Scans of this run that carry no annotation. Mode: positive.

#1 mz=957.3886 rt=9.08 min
687.4424|15 686.4387|12 685.4353|49
415.0946|12 412.8593|11 325.1750|10
299.2094|13 299.1709|10 298.2094|11
295.1617|11 294.8268|11 275.1375|11
261.1474|11 252.8834|13 228.9707|17
226.9520|100 226.9154|14 184.8891|12
172.7854|12 160.9663|12 158.9641|35
157.9972|11

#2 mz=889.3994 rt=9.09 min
851.5865|26 686.4235|29 685.4280|32
495.2595|38 232.2258|24 230.1557|26
229.1859|43 229.1462|45 228.1720|84
228.1460|36 227.9449|31 227.1528|58
226.9552|60 226.1994|25 225.1976|43
225.1417|40 224.1479|23 198.1096|24
158.9645|100 144.8701|23 97.0535|23
93.9957|23

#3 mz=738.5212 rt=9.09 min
736.9160|45 736.4816|33 735.4840|49
735.3931|37 694.3951|47 687.2337|35
685.4239|39 669.3180|41 649.4173|32
647.3966|32 608.4365|45 607.3845|100
582.8634|36 551.3759|32 551.3368|35
551.2964|33 496.8579|37 495.2696|69
439.2086|31 383.1465|44 324.1063|37
254.9991|34

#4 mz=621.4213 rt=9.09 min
621.4196|100 619.4880|14 619.4041|35
605.4406|18 601.4706|14 579.2748|19
520.8398|18 513.2594|15 477.2599|22
443.2730|14 372.2525|13 335.2653|15
327.1951|14 326.6517|15 307.3206|24
243.9438|16 240.9687|16 200.0951|16
199.0969|18 177.9963|16 129.9874|19
123.1078|17

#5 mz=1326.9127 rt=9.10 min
904.0924|5 666.4501|5 665.4569|23
664.4514|53 664.3246|5 663.5317|6
663.4504|88 609.4049|18 608.3907|37
607.3893|73 554.3287|8 553.3249|10
552.3279|34 551.7768|6 551.3281|99
496.2674|28 495.2661|100 463.1264|6
440.2090|16 439.1992|23 362.9220|6
208.1189|5

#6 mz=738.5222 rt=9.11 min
735.5821|41 735.4885|50 735.2366|57
686.4187|44 685.4280|100 648.4144|44
600.4119|42 551.3359|63 547.3594|54
540.3693|50 506.3435|39 496.2596|39
439.1917|64 410.2430|44 404.7268|53
389.2657|52 387.2382|76 381.3196|40
329.9333|60 230.1106|42 226.9499|45
224.0613|50

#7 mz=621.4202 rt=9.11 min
621.4186|100 619.9092|17 619.4259|28
619.3988|19 619.2255|19 618.3839|20
614.5344|14 601.3925|18 598.3459|16
585.3696|14 579.4952|14 563.3387|19
481.7926|17 450.8139|14 437.3635|17
364.1752|18 332.8027|21 216.9302|15
199.0548|22 183.9966|19 142.9505|23
139.1403|30

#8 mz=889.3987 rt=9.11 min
725.3743|40 686.4277|26 685.4271|55
682.1041|22 551.3478|24 265.9585|21
231.1171|24 229.1725|34 229.1435|31
229.0943|41 228.1728|100 227.1533|51
227.1239|33 226.9506|82 225.1399|35
224.1540|23 224.1355|21 222.1347|26
206.1082|24 185.1079|36 158.9662|70
83.8864|23

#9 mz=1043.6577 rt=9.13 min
723.3804|14 722.3707|13 720.3799|19
694.4095|18 693.4026|29 692.9079|53
692.4123|72 691.9102|69 691.4161|100
665.3310|11 664.2918|15 662.2993|12
648.4260|12 648.2661|13 647.4214|42
608.2708|15 591.3546|15 383.3196|14
383.2745|11 274.3093|11 226.9491|16
158.9643|19

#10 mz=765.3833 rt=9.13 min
726.3876|53 725.3655|47 721.3892|28
666.3292|27 665.3178|37 664.3246|49
653.2898|29 592.2155|41 584.1755|41
552.1766|26 496.2633|28 467.8150|44
439.2299|29 438.2918|29 424.2394|26
415.0578|33 369.2363|34 327.0652|29
243.9405|30 108.0803|100 104.1165|31
102.1271|50

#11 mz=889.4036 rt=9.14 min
850.8658|32 823.5527|32 686.4289|33
685.4310|47 510.8450|31 230.1657|32
229.1821|34 229.1636|57 228.1735|100
228.0950|41 227.1534|60 226.1500|37
225.1955|35 225.1246|59 222.1353|34
185.0996|38 184.0948|34 175.1110|36
159.9671|32 120.8393|36 50.0067|34
44.9174|36

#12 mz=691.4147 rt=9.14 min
689.4512|33 688.5329|14 688.4408|100
687.6402|10 687.4432|81 675.7455|9
648.9172|11 621.4755|11 618.5863|10
607.4202|15 568.6318|10 524.3154|10
508.3200|10 505.3538|12 496.2539|9
495.2626|17 439.1998|16 411.6830|10
397.3926|9 357.0507|9 348.8955|9
305.8880|12

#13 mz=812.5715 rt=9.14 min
768.3560|13 686.4315|15 685.4302|38
650.3071|15 595.2310|15 592.2269|12
556.1902|14 424.1247|12 408.0767|12
406.1130|14 311.9396|12 218.9220|15
178.8442|12 152.1005|14 151.1280|22
150.1272|100 150.0930|19 149.1101|19
148.1136|30 148.0930|14 147.0912|17
121.0867|12

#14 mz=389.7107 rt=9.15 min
373.2323|74 359.0431|60 352.6830|88
344.0316|100 315.1786|83 273.1734|50
269.0247|71 253.1432|55 251.0197|53
208.0327|76 193.1490|72 191.1378|48
184.8859|76 150.1468|43 149.0238|78

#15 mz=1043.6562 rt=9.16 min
722.3823|12 721.3918|10 720.3862|13
719.3680|11 700.9222|14 693.9078|10
693.4248|26 692.9117|30 692.4109|47
691.9150|99 691.4117|100 690.9149|10
686.3710|10 649.4236|19 648.4245|16
647.4250|34 535.2982|9 535.2867|11
385.2927|10 382.1945|10 381.2166|12
380.1157|12

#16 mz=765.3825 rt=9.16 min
763.5231|45 750.1741|38 728.4308|42
726.3848|43 721.3682|35 709.3377|53
666.2966|60 664.3271|42 663.3040|43
648.2810|46 627.2896|32 607.2504|34
591.2153|37 552.1939|32 462.0989|31
388.8495|31 344.8368|31 197.1163|33
108.0806|100 102.1264|63 102.0936|38
57.9578|35

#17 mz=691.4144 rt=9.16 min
689.4567|14 688.4418|100 687.5310|8
687.4378|25 686.4396|8 685.4203|6
607.3975|10 552.8770|6 551.3206|7
495.2659|6 493.9695|6 484.2333|6
468.7930|7 439.1944|10 383.1413|6
360.7762|6 357.1148|6 321.2961|8
307.1115|7 297.2958|7 243.9344|7
133.0780|7

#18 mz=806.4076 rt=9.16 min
804.2482|15 765.3766|29 719.3650|27
667.3127|18 666.3076|37 664.3123|100
650.2903|24 649.2925|32 648.2827|33
647.2985|17 610.2485|24 609.2437|24
608.2476|24 593.2278|14 592.2293|16
556.6459|13 554.1854|18 552.1889|27
148.1149|18 147.0936|20 143.8323|13
100.1079|13

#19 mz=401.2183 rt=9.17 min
375.1500|24 374.1946|24 362.0820|27
354.6718|48 353.6850|28 353.1725|48
352.6799|44 345.1596|28 344.6684|40
342.0165|52 325.1435|32 291.0764|36
280.0769|24 278.0823|42 262.0516|30
222.0206|32 208.0429|27 191.1416|100
162.1370|23 147.1194|42 125.9776|24
107.0503|25

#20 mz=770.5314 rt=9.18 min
768.0125|12 736.4141|11 701.3833|14
685.4467|18 685.4067|14 672.3259|12
665.2950|11 629.9050|11 551.3202|11
547.6811|16 438.8052|12 438.3008|12
396.0058|12 384.1662|11 376.7553|12
229.1456|11 226.9546|12 118.0942|12
109.0806|50 108.0818|100 107.9406|13
107.0719|13

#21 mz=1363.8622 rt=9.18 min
703.4169|10 702.4109|39 701.4057|100
701.3336|4 685.4335|6 663.4478|4
607.3895|8 226.9550|8

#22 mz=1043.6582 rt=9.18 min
722.3566|40 720.3754|29 705.3482|21
693.9118|23 693.6301|23 693.4145|36
692.9067|57 692.4086|97 692.3438|21
691.9138|81 691.4082|100 685.4273|39
664.3032|20 649.4122|30 649.3064|26
648.4873|20 648.4182|23 647.4236|94
495.2758|27 383.2901|36 279.8223|23
200.2529|24

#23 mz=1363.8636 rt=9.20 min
704.4085|7 703.4075|16 702.4099|43
701.4080|100 663.4425|6 607.3947|4
551.3237|4 260.9835|4

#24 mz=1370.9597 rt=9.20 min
711.5345|10 709.5298|15 709.4964|9
708.5072|34 705.4213|13 703.4216|12
685.4302|12 665.4505|26 664.4545|42
663.4540|100 609.4062|17 608.4017|26
607.3881|44 556.9797|10 552.3310|29
551.3260|45 496.2885|10 495.2640|30
463.7478|8 440.2195|8 439.1978|10
226.9523|12

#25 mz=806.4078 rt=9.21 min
767.3721|23 766.3696|24 765.3754|30
721.3501|26 668.3156|33 667.3086|39
666.3226|28 665.3145|56 664.3210|100
663.3188|22 650.2742|19 649.2940|23
648.2845|60 610.2639|50 609.2694|21
608.2538|29 607.2247|21 592.2144|24
553.1928|24 552.1932|95 462.1163|25
148.1084|19

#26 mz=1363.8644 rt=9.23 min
708.5269|5 704.4034|7 703.4132|31
702.4125|56 701.4050|100 686.4467|4
685.4299|9 663.4470|5 607.3855|5
551.3212|8

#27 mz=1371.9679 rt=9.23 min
709.5124|27 708.5024|31 705.4170|19
687.5726|17 685.4225|35 665.5714|19
665.4595|41 664.7193|17 664.4526|48
663.4497|75 663.2730|24 608.4019|34
607.3904|100 552.3335|24 551.3292|89
549.0226|16 496.2858|22 495.4701|16
495.2630|45 427.9947|17 391.2708|18
307.8929|16

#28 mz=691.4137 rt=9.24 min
689.4404|54 688.5331|28 688.4489|97
687.4423|100 687.2333|22 622.6771|25
622.4188|22 600.3043|25 551.3307|25
495.2679|24 448.8466|27 440.2074|24
439.1919|24 412.0709|21 363.1617|22
349.2228|20 348.7953|43 326.7919|20
226.9513|21 181.0549|26 177.9086|20
158.9668|28

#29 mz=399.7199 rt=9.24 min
365.1898|52 352.6875|46 347.1421|84
329.0304|41 317.1331|67 298.1226|46
291.0811|66 275.0698|66 271.1147|65
264.0411|66 262.0525|100 258.0720|46
224.0116|63 219.0340|43 210.0527|41
208.0364|42 161.1322|42 148.1172|41
147.1180|79 121.0933|46 97.8570|44
97.1142|41

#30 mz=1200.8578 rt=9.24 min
958.4333|14 836.6213|13 686.4426|28
685.5439|16 685.4359|66 664.4319|12
662.1714|13 567.9821|13 544.4850|12
542.4252|11 541.3827|12 540.3922|13
539.4039|33 538.3935|53 537.3931|100
527.9174|11 524.5343|15 439.2216|11
429.8083|12 322.7854|14 257.9217|14
140.0668|15

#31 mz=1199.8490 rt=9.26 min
1116.6338|20 832.5847|20 802.5779|22
701.4191|22 686.4405|57 685.4357|100
665.4545|20 571.4641|19 551.3146|18
539.3820|33 538.8986|19 538.3931|30
537.3947|98 535.3699|18 481.6612|20
448.1805|25 442.7490|28 408.1411|21
294.0649|30 267.2907|25 205.1433|34
168.9583|20

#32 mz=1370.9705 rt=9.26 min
734.9608|27 709.5237|37 708.4957|37
705.4256|37 704.4039|36 703.4103|49
686.4716|29 686.4325|39 685.4507|39
685.4150|33 663.4503|100 609.3893|34
607.3881|78 584.6614|22 569.9188|23
561.5399|24 551.3376|29 439.2119|22
383.1676|23 369.2210|22 304.8933|22
294.1469|23

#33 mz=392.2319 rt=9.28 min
361.1084|18 311.0658|36 310.0586|15
305.0482|37 300.2231|13 295.0555|14
293.0638|21 287.0324|46 269.0251|45
252.0111|16 251.0123|23 242.8134|19
226.7833|17 212.9608|16 194.9549|37
149.0269|18 147.1158|100 120.0900|24
119.0862|33 117.0762|14 102.9249|18
100.0765|13

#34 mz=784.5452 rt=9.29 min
766.3890|28 765.4167|30 748.4519|26
748.4120|34 747.4080|78 689.8704|23
686.4880|24 686.4346|24 685.4193|58
591.9459|23 585.7687|27 555.2376|23
551.3099|30 439.2381|33 425.1499|31
124.1034|25 124.0874|31 123.0949|26
122.9554|35 122.0974|100 121.8324|27
94.0014|32

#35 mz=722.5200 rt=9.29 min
703.4558|10 686.4358|35 685.4348|100
684.3195|7 683.5492|6 683.4207|5
682.9266|6 682.4191|5 675.8438|6
636.1533|7 607.3880|6 591.8102|6
563.3948|7 545.2050|6 517.9907|6
496.2926|7 495.2759|6 492.8551|5
384.1538|5 262.1161|7 250.9312|7
214.9237|9

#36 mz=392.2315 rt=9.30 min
326.1158|13 323.0588|16 312.3617|14
311.0668|17 309.0457|15 305.0475|47
293.0605|16 287.0344|74 269.0248|39
251.0171|33 248.9836|13 230.9635|12
212.9673|13 194.9507|22 162.1140|12
161.1371|14 148.1221|15 147.1171|100
138.1045|12 119.0859|13 117.0765|15
102.9264|19

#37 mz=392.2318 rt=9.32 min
363.0619|14 361.1014|13 329.0922|20
326.0996|17 311.0750|22 306.0526|31
305.0464|45 293.0622|20 288.0420|14
287.0356|45 269.0274|70 251.0145|62
230.9736|15 181.9561|13 148.1258|22
147.1179|100 136.9319|16 132.0950|30
117.0742|26 105.0683|14 102.9259|15
91.0539|16

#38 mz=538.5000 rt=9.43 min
523.2314|45 486.2278|42 451.5069|44
446.7785|51 417.2625|41 396.3935|40
395.9933|41 395.2768|47 368.8120|48
341.9415|44 331.8338|45 321.9333|48
319.9453|100 298.8763|52 289.1809|42
246.2900|41 241.1014|45 232.9511|51
190.9424|47 184.1315|55 133.0297|42
97.9909|43

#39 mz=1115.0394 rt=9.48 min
1079.9819|10 1066.8167|11 939.0372|11
921.9866|10 872.4706|10 766.5838|9
302.8153|10 263.1194|9 204.0303|9
204.0104|13 199.1024|13 197.0368|12
196.0342|47 195.0403|11 194.0341|100
193.1960|9 192.0167|10 178.0281|9
175.0057|12 174.0171|13 122.8319|13
63.8856|12

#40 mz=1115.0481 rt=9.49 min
1004.4327|10 1001.9805|9 941.4903|9
889.7031|9 801.2084|10 713.6802|12
500.8584|9 328.7087|15 207.0434|10
197.0967|10 197.0352|10 196.0359|54
195.0455|11 194.0372|100 192.0208|10
191.9972|10 191.0717|11 178.9694|10
164.2087|10 153.9951|10 86.0216|10
48.9191|11

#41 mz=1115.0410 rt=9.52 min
1089.9264|12 1078.5756|16 1053.6023|12
959.9555|12 944.9681|12 940.6231|11
851.4813|13 786.5385|10 602.8620|10
451.7479|11 403.2983|12 204.0274|13
196.0318|39 195.0385|10 194.0346|100
194.0045|11 173.9803|12 134.9996|11
118.9868|11 118.9260|11 113.0935|12
86.9378|11

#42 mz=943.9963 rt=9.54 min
944.0008|100 923.0109|23 922.0040|38
904.0142|17 807.3101|26 798.3099|34
789.9753|14 785.8859|23 779.5881|17
767.5318|18 766.4019|21 760.9183|14
748.6701|31 746.6891|31 746.5587|17
737.3155|8 734.7668|28 544.5549|14
439.9770|38 430.9149|19

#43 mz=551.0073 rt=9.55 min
502.7310|55 473.9480|54 473.4888|68
464.8925|58 454.9464|68 446.0175|64
423.3095|74 419.7137|91 407.4941|64
393.2220|78 335.1595|62 313.3087|70
281.8565|100 256.9828|70 248.9145|58
164.9952|62 149.9492|64 119.9658|58
115.9632|87 105.9523|55 103.9541|62
97.0848|52

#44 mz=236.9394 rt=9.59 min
234.9603|30 223.8765|29 213.9242|32
208.9321|27 201.9433|35 197.9393|38
185.9319|36 183.9268|33 178.9188|100
163.9182|24 158.9317|40 155.9748|28
151.9151|36 143.9373|38 140.9184|28
138.9502|24 132.9402|46 132.9078|44
131.9668|39 121.9687|35 101.9548|27
99.9830|38

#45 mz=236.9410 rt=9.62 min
224.8217|33 221.8385|35 201.9294|100
183.9135|56 179.0841|44 177.9061|34
174.9216|42 168.9430|37 168.9223|41
165.8991|50 165.0900|35 161.1374|34
160.9090|59 150.9577|38 150.9191|52
149.9125|55 141.9790|36 139.0911|41
133.0827|62 132.9014|39 130.9970|46
97.9319|38

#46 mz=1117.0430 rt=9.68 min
961.9615|12 943.9904|10 784.5088|13
712.0016|10 700.7030|10 658.2495|10
483.7780|10 205.0181|12 204.0333|11
199.0997|10 198.0872|10 197.0410|14
196.0387|51 195.0346|12 194.0342|100
183.2307|13 176.0062|17 174.9558|10
173.9857|16 152.9990|18 136.9935|12
80.9486|22

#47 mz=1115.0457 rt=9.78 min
1039.9263|12 1022.9111|8 1011.5233|13
955.7677|12 922.0502|12 921.9897|26
902.4296|15 891.8779|9 780.7838|10
663.9143|9 479.9160|15 253.1623|12
237.8247|18 196.0330|30 195.0356|13
194.0935|11 194.0349|100 193.9798|9
192.0167|20 178.0229|11 162.9996|14
156.0171|15

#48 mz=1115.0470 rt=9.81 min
921.9897|10 872.4121|10 845.1518|9
798.7264|10 769.5847|10 751.2322|10
743.6741|13 602.9993|14 585.9186|11
562.7861|11 288.9138|14 198.1264|13
196.1033|15 196.0343|44 195.0679|14
194.0346|100 194.0019|11 184.9806|10
156.1216|11 150.9893|10 146.8556|19
67.0921|12

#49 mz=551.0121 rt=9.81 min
547.9043|43 545.9680|42 493.4257|51
467.3893|44 466.8645|41 412.8755|54
366.3548|45 360.8708|95 360.7914|47
352.9261|50 337.9456|41 335.8450|45
324.9238|43 308.7912|41 299.9338|49
218.9458|55 153.0014|46 151.1728|46
145.0115|41 118.9674|41 117.9622|52
115.9630|100

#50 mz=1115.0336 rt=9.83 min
1018.9428|12 950.8577|13 906.5356|13
880.5554|14 853.1787|19 847.6880|30
785.9086|14 716.0274|14 585.7645|16
508.5493|13 328.1210|14 304.1954|19
239.0478|17 200.0557|15 200.0275|21
197.0383|19 196.0317|89 195.0346|15
194.0350|100 191.0086|14 149.0125|14
90.8615|15

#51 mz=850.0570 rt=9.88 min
810.0160|23 809.0070|28 807.9885|100
793.9414|26 790.9775|32 754.0826|25
740.9792|24 709.0997|33 699.5919|36
693.9810|34 677.5272|36 676.2948|24
581.4326|22 568.9030|31 563.9720|24
543.9702|28 490.8473|29 488.5263|45
431.9445|27 319.9497|24 262.9743|26
256.2625|23

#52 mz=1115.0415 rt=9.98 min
1056.5305|28 1022.9608|23 975.5452|29
886.5294|21 878.9840|21 849.8150|22
844.9888|30 684.8089|30 591.4326|34
464.9695|26 213.9910|20 198.1150|21
196.0330|62 195.1066|22 195.0427|29
194.0366|100 193.9518|23 178.0120|32
176.0234|23 168.0617|36 149.0099|23
46.9105|27

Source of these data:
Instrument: maXis
Preparation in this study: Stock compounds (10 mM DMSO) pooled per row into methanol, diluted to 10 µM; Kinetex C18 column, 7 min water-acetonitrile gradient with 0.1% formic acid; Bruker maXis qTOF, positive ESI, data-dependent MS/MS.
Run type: standard
Extract: methanol
Dose: 10 µM
Project: NIH Pharmacologically Active Library
